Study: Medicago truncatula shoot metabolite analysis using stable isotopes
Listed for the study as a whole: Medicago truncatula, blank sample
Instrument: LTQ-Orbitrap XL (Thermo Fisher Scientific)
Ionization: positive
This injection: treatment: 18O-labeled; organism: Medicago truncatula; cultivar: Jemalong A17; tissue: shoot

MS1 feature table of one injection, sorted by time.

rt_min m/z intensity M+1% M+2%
6.91 451.206 1.4e5 - -
6.93 351.069 3.8e5 12 8
6.93 335.095 3.7e5 - -
6.93 445.167 3.5e5 13 -
6.93 224.077 3.4e5 8 -
6.93 263.088 2.5e5 - -
6.93 125.986 1.3e5 - -
6.93 277.103 1.3e5 - -
6.93 223.081 1.3e5 - -
6.93 173.042 1.1e5 - -
6.96 191.066 5.3e5 - -
6.96 471.096 1.2e5 - -
6.99 197.090 1.7e5 - -
6.99 213.064 1.6e5 - -
6.99 112.076 1.5e5 - -
6.99 161.056 1.4e5 - -
6.99 129.102 1.1e5 - -
7.01 255.098 6.3e5 - -
7.01 207.050 6.0e5 - -
7.01 473.082 2.7e5 - -
7.01 306.130 2.2e5 - -
7.01 123.055 1.6e5 - -
7.01 143.034 1.4e5 - -
7.01 131.118 1.4e5 - -
7.01 237.045 1.4e5 - -
7.01 145.531 1.1e5 - -
7.04 129.055 6.8e5 - -
7.04 203.103 5.3e5 - -
7.04 457.117 3.6e5 15 26
7.04 230.112 3.6e5 - -
7.04 251.042 2.7e5 - -
7.04 211.081 2.3e5 - -
7.04 284.124 2.0e5 - -
7.04 343.135 1.8e5 - -
7.04 251.036 1.2e5 - -
7.06 349.111 3.4e5 - -
7.06 365.085 3.1e5 - -
7.06 275.071 1.8e5 - -
7.06 459.183 1.6e5 - -
7.06 203.053 1.5e5 - -
7.06 278.087 1.3e5 - -
7.09 441.111 6.0e5 13 29
7.09 101.060 5.6e5 - -
7.09 431.188 4.4e5 - -
7.09 228.171 4.3e5 - -
7.09 212.113 3.5e5 - -
7.09 354.025 3.5e5 - -
7.09 119.070 2.9e5 - -
7.09 210.080 2.6e5 - -
7.09 207.123 2.4e5 - -
7.09 221.059 2.3e5 - -
7.09 357.151 2.0e5 - -
7.09 355.033 1.8e5 - -
7.09 235.093 1.5e5 - -
7.09 479.226 1.5e5 - -
7.09 313.151 1.5e5 - -
7.09 270.155 1.2e5 - -
7.09 173.042 1.2e5 - -
7.09 447.172 1.2e5 - -
7.11 145.050 7.2e5 - -
7.11 286.150 7.1e5 - -
7.11 192.050 6.9e5 - -
7.11 174.076 6.7e5 - -
7.11 403.135 6.6e5 11 -
7.11 151.060 6.6e5 - -
7.11 175.072 6.4e5 - -
7.11 118.086 6.0e5 - -
7.11 300.129 5.9e5 - -
7.11 295.103 5.3e5 - -
7.11 133.050 5.1e5 - -
7.11 291.130 5.0e5 - -
7.11 353.156 5.0e5 - -
7.11 662.215 4.9e5 34 -
7.11 244.093 4.6e5 - -
7.11 152.057 4.5e5 - -
7.11 205.118 4.4e5 - -
7.11 288.108 4.4e5 - -
7.11 167.093 4.3e5 - -
7.11 206.085 4.2e5 - -
7.11 265.092 4.1e5 - -
7.11 356.119 4.0e5 - -
7.11 282.120 4.0e5 - -
7.11 249.072 3.9e5 - -
7.11 217.069 3.7e5 - -
7.11 208.064 3.6e5 - -
7.11 212.103 3.6e5 - -
7.11 361.054 3.6e5 - -
7.11 207.080 3.5e5 - -
7.11 177.040 3.5e5 - -
7.11 503.209 3.5e5 - -
7.11 107.070 3.4e5 - -
7.11 464.188 3.4e5 - -
7.11 376.099 3.3e5 - -
7.11 335.095 3.3e5 - -
7.11 445.230 3.1e5 - -
7.11 128.082 3.1e5 - -
7.11 279.157 3.1e5 - -
7.11 172.060 3.0e5 - -
7.11 312.131 3.0e5 - -
7.11 263.099 3.0e5 - -
7.11 102.091 2.9e5 - -
7.11 189.076 2.7e5 - -
7.11 207.086 2.6e5 - -
7.11 124.039 2.5e5 - -
7.11 174.088 2.5e5 - -
7.11 374.166 2.4e5 - -
7.11 148.108 2.4e5 - -
7.11 127.039 2.3e5 - -
7.11 332.562 2.3e5 - -
7.11 188.092 2.3e5 - -
7.11 175.060 2.2e5 - -
7.11 219.098 2.1e5 - -
7.11 222.080 2.1e5 - -
7.11 279.078 2.0e5 - -
7.11 105.055 2.0e5 - -
7.11 305.088 1.9e5 - -
7.11 140.082 1.9e5 - -
7.11 357.140 1.9e5 - -
7.11 313.113 1.9e5 - -
7.11 284.098 1.9e5 - -
7.11 325.044 1.8e5 - -
7.11 151.097 1.8e5 - -
7.11 199.052 1.6e5 - -
7.11 165.076 1.6e5 - -
7.11 174.040 1.6e5 - -
7.11 314.145 1.6e5 - -
7.11 607.209 1.4e5 - -
7.11 233.113 1.4e5 - -
7.11 305.083 1.3e5 - -
7.11 364.066 1.3e5 - -
7.11 667.170 1.3e5 - -
7.11 200.173 1.3e5 - -
7.11 666.122 1.2e5 - -
7.11 257.017 1.2e5 - -
7.11 425.177 1.2e5 - -
7.11 332.143 1.1e5 - -
7.14 112.087 7.0e5 - -
7.14 308.086 6.4e5 23 -
7.14 180.069 4.0e5 - -
7.14 307.083 3.9e5 - -
7.14 343.198 3.8e5 - -
7.14 291.105 3.7e5 - -
7.14 346.125 3.6e5 - -
7.14 148.097 3.5e5 - -
7.14 271.177 3.5e5 - -
7.14 345.080 3.3e5 - -
7.14 309.088 3.0e5 - -
7.14 238.092 2.5e5 - -
7.14 615.164 2.4e5 - -
7.14 344.134 2.4e5 - -
7.14 146.045 2.0e5 - -
7.14 328.161 1.9e5 - -
7.14 131.090 1.8e5 - -
7.14 617.169 1.1e5 - -
7.16 440.177 2.4e5 - -
7.16 430.193 1.7e5 - -
7.16 386.203 1.7e5 - -
7.16 162.018 1.4e5 - -
7.16 323.029 1.0e5 - -
7.18 416.213 4.5e5 16 -
7.18 342.176 3.8e5 14 -
7.18 170.034 1.6e5 - -
7.18 342.140 1.3e5 - -
7.21 195.088 4.7e5 - -
7.21 460.203 2.5e5 20 -
7.21 152.071 2.2e5 - -
7.21 339.060 1.3e5 - -
7.23 326.145 1.3e5 - -
7.23 154.061 1.3e5 - -
7.23 136.034 1.2e5 - -
7.23 224.095 1.2e5 - -
7.26 237.097 4.3e5 8 11
7.26 308.091 3.3e5 10 -
7.26 310.096 2.6e5 12 18
7.26 235.013 1.3e5 - -
7.28 259.079 5.8e5 14 12
7.28 275.053 3.7e5 13 11
7.28 124.526 1.6e5 - -
7.28 139.050 1.2e5 - -
7.31 282.155 1.3e5 11 -
7.34 199.044 1.1e5 - -
7.36 217.130 5.0e5 7 -
7.45 301.212 1.3e5 18 -
7.51 171.149 4.1e5 - -
7.69 283.114 1.3e5 10 -
7.97 150.058 2.8e5 - -
8.00 256.139 3.1e5 - -
8.03 261.095 2.4e5 - -
8.06 239.113 2.8e5 10 -
8.13 150.058 5.4e5 - -
8.16 340.124 2.0e5 12 8
8.25 150.058 6.0e5 6 5
8.25 102.055 3.0e5 - -
8.28 291.105 1.7e5 - -
8.28 238.075 1.1e5 9 -
8.31 224.065 1.1e5 - -
8.48 286.150 1.4e5 12 -
8.48 314.181 1.2e5 14 -
8.54 263.088 2.2e5 10 -
8.71 227.064 1.0e5 9 -
